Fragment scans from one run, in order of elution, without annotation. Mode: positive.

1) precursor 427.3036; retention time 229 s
peak	M/Z	intensity
1	60.0433	1000
2	60.0844	91
3	61.0273	624
4	69.0698	659
5	69.0920	95
6	97.0978	317
7	162.9724	216
8	190.0594	513
9	427.3001	668

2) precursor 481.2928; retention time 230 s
peak	M/Z	intensity
1	208.1063	113
2	226.8029	58
3	229.1186	68
4	263.2551	50
5	294.1572	151
6	367.2270	82
7	381.2021	1000
8	382.2050	118
9	441.2242	71
10	449.2700	303
11	450.2674	64
12	463.2779	371
13	464.2872	66
14	481.2908	664

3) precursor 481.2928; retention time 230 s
peak	M/Z	intensity
1	55.0543	548
2	207.0329	639
3	207.0729	97
4	207.0964	78
5	283.0538	926
6	283.1091	98
7	334.1273	59
8	381.2028	1000
9	381.9009	112
10	449.7346	135

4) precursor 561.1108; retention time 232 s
peak	M/Z	intensity
1	132.0324	385
2	132.0929	31
3	163.0381	171
4	164.9277	62
5	208.0303	66
6	227.0361	130
7	284.0472	291
8	374.9474	73
9	375.7505	43
10	440.4251	68
11	447.2789	204
12	508.1545	61
13	543.1036	94
14	561.1099	1000

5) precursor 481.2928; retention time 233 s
peak	M/Z	intensity
1	259.0969	30
2	277.1029	39
3	301.2139	44
4	326.1859	120
5	329.1699	52
6	355.1863	77
7	361.1600	40
8	393.1997	57
9	393.2379	51
10	441.2195	61
11	453.2231	37
12	463.2765	130
13	464.2881	35
14	481.2916	1000

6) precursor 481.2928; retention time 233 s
peak	M/Z	intensity
1	89.0582	494
2	191.0273	303
3	229.0820	340
4	243.0984	499
5	243.1351	396
6	272.1738	582
7	308.1756	894
8	326.1814	562
9	347.2740	486
10	381.2084	1000
11	394.2411	479
12	441.2280	734
13	463.2744	356
14	481.2928	729

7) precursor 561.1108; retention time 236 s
peak	M/Z	intensity
1	62.9839	161
2	73.0470	1000
3	73.0793	36
4	189.1641	506
5	189.1919	64
6	211.7734	35
7	302.1054	54
8	412.8555	43
9	540.5421	142
10	543.0958	652
11	558.1004	177
12	561.1039	637

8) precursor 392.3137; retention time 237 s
peak	M/Z	intensity
1	55.0527	684
2	55.0784	42
3	81.0165	203
4	90.9748	77
5	94.0243	1000
6	151.1469	130
7	164.0679	243
8	164.0944	35
9	213.0775	32
10	225.0592	125
11	262.1779	481
12	289.7192	102

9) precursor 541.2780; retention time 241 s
peak	M/Z	intensity
1	191.0294	19
2	203.0290	18
3	273.1090	12
4	330.1441	19
5	339.1555	31
6	367.1890	15
7	381.1633	13
8	398.2081	40
9	409.1989	69
10	439.2095	31
11	441.2225	141
12	513.2794	111
13	514.2885	11
14	541.2769	1000

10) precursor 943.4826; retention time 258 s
peak	M/Z	intensity
1	215.0662	32
2	383.1814	167
3	455.2405	102
4	483.2355	1000
5	484.2391	35

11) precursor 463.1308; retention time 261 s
peak	M/Z	intensity
1	73.0460	41
2	149.0440	359
3	167.0535	69
4	207.0324	162
5	223.0627	1000
6	281.0506	767
7	297.0818	770
8	298.0840	43
9	341.0170	43
10	355.0686	481
11	356.0718	50
12	371.0998	458
13	429.0880	124
14	445.1171	59

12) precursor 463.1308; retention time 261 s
peak	M/Z	intensity
1	73.0462	128
2	149.0443	267
3	207.0319	304
4	223.0632	628
5	266.9985	134
6	281.0505	1000
7	282.0498	42
8	297.0800	52
9	355.0695	270

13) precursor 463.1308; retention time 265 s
peak	M/Z	intensity
1	73.0465	147
2	149.0446	150
3	207.0322	258
4	223.0634	712
5	266.9994	112
6	281.0512	1000
7	282.0508	48
8	297.0820	35
9	341.0181	39
10	355.0695	217

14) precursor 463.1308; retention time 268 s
peak	M/Z	intensity
1	73.0464	170
2	149.0444	222
3	187.0380	32
4	207.0320	196
5	223.0628	636
6	224.0647	69
7	266.9977	168
8	267.9979	52
9	281.0506	1000
10	282.0507	62
11	341.0158	43
12	349.0296	32
13	355.0696	256

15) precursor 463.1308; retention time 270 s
peak	M/Z	intensity
1	149.0447	420
2	207.0317	57
3	223.0625	1000
4	223.1037	68
5	242.1628	73
6	273.1442	70
7	281.0513	744
8	297.0827	313
9	301.0690	65
10	335.1477	100
11	341.0176	52
12	355.0686	358
13	371.1003	210
14	445.1154	103

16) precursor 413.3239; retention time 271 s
peak	M/Z	intensity
1	43.0526	143
2	81.0670	55
3	84.0813	375
4	95.9296	13
5	158.1002	236
6	158.1249	37
7	292.2717	47
8	337.3009	24
9	413.3247	1000

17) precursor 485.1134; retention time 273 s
peak	M/Z	intensity
1	41.0366	117
2	105.0678	510
3	125.0257	167
4	186.1017	433
5	186.1274	50
6	186.1674	62
7	186.2211	1000
8	214.0061	138
9	270.1767	277
10	281.0798	172
11	303.1369	209

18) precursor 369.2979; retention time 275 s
peak	M/Z	intensity
1	57.0693	1000
2	57.0980	91
3	57.1398	49
4	95.0551	221
5	125.2570	53
6	227.0803	106

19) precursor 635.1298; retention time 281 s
peak	M/Z	intensity
1	73.0473	186
2	223.1094	38
3	283.0468	27
4	341.1234	22
5	374.9131	8
6	394.2769	12
7	399.2885	146
8	399.3607	15
9	543.0913	30
10	549.3184	24
11	576.1303	20
12	617.1176	26
13	633.5391	23
14	635.1298	1000

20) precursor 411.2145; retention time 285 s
peak	M/Z	intensity
1	55.0553	425
2	81.0688	1000
3	99.0794	414
4	104.0897	53
5	119.0743	830
6	147.0814	904
7	147.1078	101
8	147.1293	47
9	187.2291	174
10	266.0896	315
11	297.7395	118
12	309.0620	337
13	309.0934	52

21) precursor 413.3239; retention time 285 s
peak	M/Z	intensity
1	124.9980	357
2	159.1130	352
3	161.1310	1000
4	161.1546	189
5	161.1902	82
6	193.0151	420
7	268.9430	66

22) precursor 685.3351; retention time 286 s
peak	M/Z	intensity
1	341.1720	376
2	385.1617	1000
3	386.1662	72
4	573.4884	33
5	685.3326	57

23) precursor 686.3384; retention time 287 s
peak	M/Z	intensity
1	89.0584	48
2	341.1742	125
3	342.1725	29
4	385.1617	393
5	386.1657	620
6	386.4552	27
7	387.2818	25
8	575.5002	25
9	686.3373	1000

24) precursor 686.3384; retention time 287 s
peak	M/Z	intensity
1	111.1177	75
2	163.1453	70
3	322.1476	47
4	341.1726	176
5	342.1747	305
6	342.2753	34
7	385.1614	1000
8	386.1116	85
9	386.1662	809
10	386.2385	34
11	528.3032	59
12	573.8558	35
13	642.3461	69
14	686.3419	65

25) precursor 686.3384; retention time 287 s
peak	M/Z	intensity
1	119.0820	46
2	175.1092	48
3	232.1401	43
4	264.3270	47
5	298.1881	48
6	298.3101	89
7	341.1718	849
8	342.1754	1000
9	343.1724	87
10	343.8755	45
11	385.1614	96
12	386.1631	100
13	390.1338	55
14	640.3864	36

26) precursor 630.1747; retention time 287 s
peak	M/Z	intensity
1	73.0461	1000
2	101.0699	56
3	147.0640	123
4	149.0444	282
5	207.0315	381
6	223.0639	234
7	259.2043	70
8	266.9991	954
9	267.9994	85
10	281.0517	471
11	282.0543	96
12	341.0172	170
13	355.0699	783
14	429.0901	91

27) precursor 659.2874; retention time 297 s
peak	M/Z	intensity
1	408.8050	31
2	460.2791	36
3	561.4835	52
4	579.0964	17
5	591.2244	25
6	598.2661	45
7	615.3218	18
8	627.2467	8
9	655.1841	17
10	655.2214	9
11	655.3550	8
12	655.4128	6
13	656.8251	6
14	659.2870	1000

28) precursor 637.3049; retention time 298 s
peak	M/Z	intensity
1	281.8866	10
2	288.0615	12
3	349.7514	10
4	539.1892	22
5	579.4238	34
6	581.2391	285
7	593.4523	10
8	634.3514	43
9	637.3058	1000

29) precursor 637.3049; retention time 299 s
peak	M/Z	intensity
1	317.1754	57
2	317.2012	31
3	333.1898	36
4	337.0180	42
5	393.0901	58
6	437.3009	27
7	450.3156	46
8	517.3748	33
9	525.1827	28
10	527.8072	45
11	545.3982	52
12	581.2413	626
13	619.4351	90
14	637.3088	1000

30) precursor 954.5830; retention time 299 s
peak	M/Z	intensity
1	88.0754	13
2	197.9629	10
3	270.2786	9
4	880.6501	6
5	948.5065	10
6	952.3879	6
7	954.5833	1000

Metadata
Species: Thapsia garganica
Preparation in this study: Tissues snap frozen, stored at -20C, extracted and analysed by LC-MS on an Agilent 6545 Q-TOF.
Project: Thapsia Chemical Defense
